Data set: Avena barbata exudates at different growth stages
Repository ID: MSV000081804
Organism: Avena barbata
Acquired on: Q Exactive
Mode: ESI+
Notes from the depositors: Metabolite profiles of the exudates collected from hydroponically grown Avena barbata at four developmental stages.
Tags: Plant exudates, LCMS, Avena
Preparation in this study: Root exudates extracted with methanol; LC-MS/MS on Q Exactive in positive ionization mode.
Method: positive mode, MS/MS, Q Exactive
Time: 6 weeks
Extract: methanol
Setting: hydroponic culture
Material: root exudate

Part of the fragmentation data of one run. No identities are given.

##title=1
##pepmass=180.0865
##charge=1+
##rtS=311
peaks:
60.045: 244
84.045: 51
85.029: 27
88.040: 102
102.056: 368
103.040: 50
120.066: 1000
121.070: 33
126.056: 40
148.061: 55
162.077: 181
180.087: 754

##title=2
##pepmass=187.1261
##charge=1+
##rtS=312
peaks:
83.087: 42
87.027: 26
88.022: 329
105.049: 20
121.077: 36
123.092: 59
128.053: 67
142.069: 20
169.080: 1000
170.083: 73
187.127: 383

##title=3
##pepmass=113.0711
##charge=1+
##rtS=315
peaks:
68.051: 71
69.071: 37
71.061: 137
79.055: 64
95.061: 1000
96.063: 27
96.069: 88
96.082: 37
113.072: 799

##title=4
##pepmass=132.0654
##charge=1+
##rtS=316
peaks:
58.066: 28
60.045: 1000
68.051: 47
72.045: 68
73.029: 130
84.045: 27
85.029: 43
86.061: 46
96.045: 28
114.056: 91
132.066: 383

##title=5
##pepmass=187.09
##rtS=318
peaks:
83.087: 48
87.027: 25
88.022: 444
121.077: 39
123.092: 60
128.053: 68
130.087: 23
142.069: 20
169.080: 1000
170.083: 52
187.090: 168

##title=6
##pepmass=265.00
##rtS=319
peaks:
72.082: 527
86.097: 49
166.087: 132
223.977: 435
241.988: 1000
256.004: 337

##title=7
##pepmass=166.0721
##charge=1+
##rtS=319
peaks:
107.086: 6
120.082: 16
128.046: 7
149.024: 18
149.047: 20
149.071: 7
166.073: 1000

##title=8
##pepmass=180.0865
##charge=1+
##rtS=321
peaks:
60.045: 246
84.045: 56
85.029: 33
88.040: 118
102.056: 393
103.040: 49
120.066: 1000
121.070: 28
126.055: 42
148.061: 62
162.077: 184
180.087: 776

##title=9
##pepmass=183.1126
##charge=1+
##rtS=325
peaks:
60.046: 15
83.050: 16
97.077: 17
101.061: 62
102.092: 70
104.108: 242
128.107: 265
137.108: 187
165.058: 31
165.103: 692
166.107: 18
183.113: 1000

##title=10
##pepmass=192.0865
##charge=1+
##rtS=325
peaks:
59.050: 158
85.029: 104
86.061: 783
100.076: 98
114.056: 67
117.055: 52
127.039: 84
128.071: 282
132.066: 231
145.050: 73
146.082: 1000
156.066: 73
174.077: 221
192.087: 266

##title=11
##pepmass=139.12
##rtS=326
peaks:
57.071: 7
70.041: 35
83.061: 236
95.061: 7
98.035: 12
98.976: 9
98.985: 9
112.063: 7
113.047: 116
121.040: 11
123.030: 20
123.056: 7
134.997: 8
139.123: 1000

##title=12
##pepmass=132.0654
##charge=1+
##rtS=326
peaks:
58.066: 25
60.045: 1000
68.051: 44
72.045: 64
73.029: 154
84.045: 33
85.029: 34
86.061: 50
96.045: 28
114.056: 97
132.066: 370

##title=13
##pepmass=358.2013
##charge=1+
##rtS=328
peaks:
86.098: 42
135.082: 45
161.097: 145
173.097: 31
191.107: 1000
192.111: 84
200.140: 104
228.135: 56
330.922: 75
358.203: 456

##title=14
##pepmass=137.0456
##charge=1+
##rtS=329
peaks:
94.041: 10
110.072: 15
119.036: 9
137.046: 1000

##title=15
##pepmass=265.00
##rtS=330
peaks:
72.082: 147
166.087: 40
223.978: 406
237.993: 27
241.988: 1000
256.004: 323

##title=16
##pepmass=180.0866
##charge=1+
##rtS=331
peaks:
60.046: 236
84.045: 56
85.029: 24
88.040: 129
102.056: 395
103.040: 51
120.066: 1000
121.070: 34
126.056: 32
134.097: 46
148.061: 66
162.077: 182
180.087: 732

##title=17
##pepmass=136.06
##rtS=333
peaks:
59.050: 5
73.066: 9
81.071: 7
91.055: 19
94.041: 6
108.045: 19
110.036: 9
119.036: 9
136.062: 1000

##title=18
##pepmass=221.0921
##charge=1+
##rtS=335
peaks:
132.066: 58
134.061: 57
185.071: 29
186.079: 342
187.083: 28
203.082: 1000
204.087: 111
205.159: 35
221.093: 715

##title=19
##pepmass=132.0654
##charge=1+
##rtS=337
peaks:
58.066: 22
60.046: 1000
68.051: 36
72.045: 68
73.029: 147
84.045: 26
85.029: 51
86.061: 54
96.045: 27
114.056: 89
132.066: 356

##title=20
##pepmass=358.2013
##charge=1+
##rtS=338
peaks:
86.097: 64
121.066: 40
135.081: 52
161.097: 126
173.098: 22
191.107: 1000
192.111: 72
200.140: 67
228.136: 39
330.923: 29
341.126: 23
358.205: 431

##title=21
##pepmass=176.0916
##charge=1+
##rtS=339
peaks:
84.045: 111
87.045: 607
90.056: 152
98.061: 1000
98.985: 24
99.064: 37
116.071: 89
126.056: 479
145.029: 41
149.024: 228
158.082: 154
176.093: 315

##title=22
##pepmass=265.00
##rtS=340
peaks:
72.082: 49
223.978: 499
237.994: 20
241.988: 1000
256.004: 347

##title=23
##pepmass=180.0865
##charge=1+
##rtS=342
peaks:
60.046: 251
84.045: 65
85.029: 28
88.040: 125
102.056: 397
103.040: 53
107.050: 45
120.066: 1000
126.056: 44
134.097: 71
148.040: 36
148.061: 68
162.077: 174
180.087: 777

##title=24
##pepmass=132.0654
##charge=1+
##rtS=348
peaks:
57.035: 21
58.066: 42
60.045: 1000
68.050: 49
72.045: 95
73.029: 158
84.045: 27
85.029: 52
86.061: 55
96.045: 30
114.056: 116
132.066: 401

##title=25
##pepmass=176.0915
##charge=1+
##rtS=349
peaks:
87.045: 586
90.056: 171
98.061: 1000
99.064: 30
116.071: 91
126.055: 462
149.024: 66
158.082: 149
176.092: 296

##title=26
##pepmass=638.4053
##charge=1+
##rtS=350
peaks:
134.061: 722
135.064: 27
152.071: 957
153.075: 35
205.159: 30
223.170: 22
451.322: 23
469.332: 28
638.407: 1000

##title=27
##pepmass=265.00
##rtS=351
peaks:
72.082: 31
196.966: 21
223.977: 540
237.993: 24
241.988: 1000
256.004: 329

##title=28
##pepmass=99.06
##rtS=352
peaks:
57.046: 186
58.030: 13
81.046: 23
82.053: 202
83.086: 6
99.056: 1000

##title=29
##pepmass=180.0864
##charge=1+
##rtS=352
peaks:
60.045: 240
84.045: 62
85.029: 37
88.040: 106
102.056: 360
103.040: 60
107.050: 141
120.066: 1000
124.076: 34
148.040: 114
148.061: 62
162.077: 162
163.064: 30
180.087: 727

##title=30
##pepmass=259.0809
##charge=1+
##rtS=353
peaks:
69.035: 359
81.034: 31
85.029: 77
97.029: 1000
98.032: 30
99.045: 39
109.029: 35
115.040: 30
127.040: 140
145.050: 57
193.050: 38
216.088: 80
223.061: 29
241.071: 42

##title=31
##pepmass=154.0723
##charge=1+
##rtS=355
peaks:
109.052: 16
126.078: 665
127.082: 20
136.062: 221
154.073: 1000

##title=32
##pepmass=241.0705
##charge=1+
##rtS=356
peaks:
60.046: 121
69.035: 754
73.029: 98
81.034: 116
85.029: 90
91.055: 116
97.029: 1000
99.045: 103
109.029: 82
123.044: 51
127.040: 217
213.993: 58
223.071: 68
241.070: 239

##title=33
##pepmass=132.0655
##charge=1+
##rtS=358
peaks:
55.019: 31
57.035: 50
58.066: 32
60.045: 1000
68.051: 43
69.035: 29
72.045: 82
73.029: 172
84.045: 30
85.029: 60
86.061: 46
96.045: 31
114.056: 115
132.066: 368

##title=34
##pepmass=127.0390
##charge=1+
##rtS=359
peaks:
53.040: 159
55.019: 146
69.034: 861
71.050: 177
81.034: 1000
81.071: 53
83.014: 90
85.029: 61
97.029: 923
98.060: 64
99.045: 256
109.029: 571
109.077: 309
127.040: 446

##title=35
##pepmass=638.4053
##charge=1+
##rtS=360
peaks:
134.061: 769
135.064: 31
152.071: 1000
153.075: 31
205.159: 30
223.170: 22
469.334: 26
638.407: 981

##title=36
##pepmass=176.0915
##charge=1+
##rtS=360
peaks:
60.045: 23
84.045: 24
87.045: 615
90.056: 183
98.061: 1000
99.064: 47
116.071: 109
126.056: 494
130.123: 81
134.082: 37
145.029: 24
149.024: 151
158.082: 182
176.093: 358

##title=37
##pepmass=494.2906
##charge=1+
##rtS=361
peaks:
95.086: 21
134.061: 786
135.064: 34
141.114: 35
152.071: 1000
153.075: 42
180.067: 25
279.212: 24
307.207: 28
325.217: 44
353.937: 40
494.292: 845

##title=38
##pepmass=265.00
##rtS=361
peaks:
72.082: 49
116.071: 45
117.075: 25
120.081: 34
134.061: 27
184.170: 60
185.174: 128
223.978: 436
237.993: 24
241.988: 1000
256.004: 317

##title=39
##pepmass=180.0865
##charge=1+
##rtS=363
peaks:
60.046: 241
82.053: 47
84.045: 55
85.029: 40
88.040: 101
102.056: 388
103.040: 58
107.050: 46
120.066: 1000
126.056: 36
148.040: 158
148.060: 77
162.077: 173
180.087: 783

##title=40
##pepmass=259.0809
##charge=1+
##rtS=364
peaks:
69.035: 360
81.034: 30
85.029: 78
97.029: 1000
98.033: 28
99.045: 32
109.029: 33
115.040: 25
127.040: 151
145.050: 59
193.050: 49
223.061: 26
241.071: 32

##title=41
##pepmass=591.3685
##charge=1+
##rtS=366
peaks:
105.034: 131
187.149: 142
199.149: 107
203.144: 135
205.159: 211
223.170: 174
227.144: 212
231.175: 102
423.328: 284
441.338: 316
451.322: 257
469.333: 422
573.360: 102
591.370: 1000

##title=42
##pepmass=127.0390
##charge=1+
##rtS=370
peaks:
53.040: 204
55.019: 120
57.035: 46
69.035: 791
71.050: 179
81.034: 1000
83.014: 92
85.029: 84
85.052: 127
97.029: 905
99.045: 258
109.029: 577
109.077: 384
127.040: 459

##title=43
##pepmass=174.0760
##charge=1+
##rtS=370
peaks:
57.035: 83
61.030: 62
84.045: 1000
85.029: 171
85.049: 32
91.040: 71
96.045: 56
97.029: 29
114.056: 45
115.040: 112
126.056: 42
137.071: 37
156.066: 208
174.077: 809

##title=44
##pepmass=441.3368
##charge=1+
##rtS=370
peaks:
95.086: 51
119.086: 50
173.133: 78
175.149: 92
185.133: 80
187.149: 114
199.149: 152
203.144: 196
205.159: 162
223.170: 175
405.317: 122
423.328: 1000
424.331: 164
441.338: 1000

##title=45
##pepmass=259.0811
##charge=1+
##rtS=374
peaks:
69.035: 367
81.034: 36
85.029: 80
97.029: 1000
98.033: 35
99.045: 33
109.029: 32
115.040: 30
127.040: 145
145.050: 61
193.050: 44
223.061: 22
241.071: 31
259.082: 25

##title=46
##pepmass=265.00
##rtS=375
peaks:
72.082: 37
116.071: 60
117.075: 25
120.082: 34
121.085: 31
223.978: 436
241.988: 1000
256.004: 318

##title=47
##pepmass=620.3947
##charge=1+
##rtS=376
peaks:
134.061: 833
135.064: 28
147.117: 20
152.071: 1000
153.075: 39
205.159: 49
405.316: 22
433.313: 27
451.322: 33
620.397: 977

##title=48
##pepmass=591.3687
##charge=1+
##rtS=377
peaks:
105.034: 115
187.149: 125
199.149: 99
203.144: 128
205.159: 212
223.170: 195
227.144: 200
231.175: 94
423.327: 303
441.338: 288
451.322: 239
469.333: 446
573.360: 102
591.370: 1000

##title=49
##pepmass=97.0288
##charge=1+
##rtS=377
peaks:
53.003: 31
69.035: 166
70.066: 7
71.014: 8
97.029: 1000

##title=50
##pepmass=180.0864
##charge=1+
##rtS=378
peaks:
55.019: 65
60.045: 243
82.053: 93
84.045: 72
88.040: 101
102.056: 381
103.040: 174
119.050: 58
120.066: 1000
147.045: 95
148.039: 60
148.060: 73
162.077: 174
180.087: 795

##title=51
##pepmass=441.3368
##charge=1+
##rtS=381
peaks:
119.086: 52
173.133: 79
175.149: 89
185.133: 88
187.149: 102
199.149: 157
203.144: 193
205.159: 155
223.170: 142
253.196: 61
405.317: 117
423.327: 961
424.330: 150
441.338: 1000

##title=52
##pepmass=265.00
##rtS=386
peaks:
72.082: 36
196.966: 23
223.978: 440
237.993: 24
241.988: 1000
256.004: 339

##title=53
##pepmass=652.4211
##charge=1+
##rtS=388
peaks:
134.061: 1000
152.071: 430
187.149: 59
205.159: 139
223.170: 76
231.139: 48
433.312: 46
451.323: 142
469.333: 243
483.349: 48
501.360: 54
620.397: 69
634.412: 190
652.423: 950

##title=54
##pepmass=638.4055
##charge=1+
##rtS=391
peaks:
134.061: 646
135.064: 26
152.071: 911
153.075: 37
205.159: 22
223.170: 20
451.322: 21
469.333: 29
638.407: 1000

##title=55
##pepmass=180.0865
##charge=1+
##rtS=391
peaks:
55.019: 57
60.046: 269
82.053: 119
88.040: 113
102.056: 350
103.040: 797
104.043: 75
119.050: 53
120.066: 1000
147.045: 100
148.039: 54
148.060: 85
162.077: 188
180.087: 856

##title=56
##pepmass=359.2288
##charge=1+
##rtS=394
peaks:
72.082: 331
86.097: 1000
118.087: 317
133.061: 362
147.077: 661
175.108: 334
185.129: 280
189.124: 214
191.107: 314
199.181: 334
227.176: 340
246.146: 299
341.219: 240
359.233: 362

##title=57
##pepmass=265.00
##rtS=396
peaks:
70.066: 55
71.069: 24
72.082: 37
223.978: 420
241.988: 1000
256.004: 311

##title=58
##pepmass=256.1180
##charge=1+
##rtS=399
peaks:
60.046: 1000
90.056: 131
137.060: 41
177.055: 44
238.108: 32
256.119: 479

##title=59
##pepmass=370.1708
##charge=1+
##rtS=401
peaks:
57.071: 72
85.066: 185
141.019: 83
159.030: 25
159.102: 835
160.106: 41
177.113: 1000
178.116: 54
317.123: 23
335.135: 77

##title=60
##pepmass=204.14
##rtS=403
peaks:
86.097: 1000
87.101: 108
149.024: 29
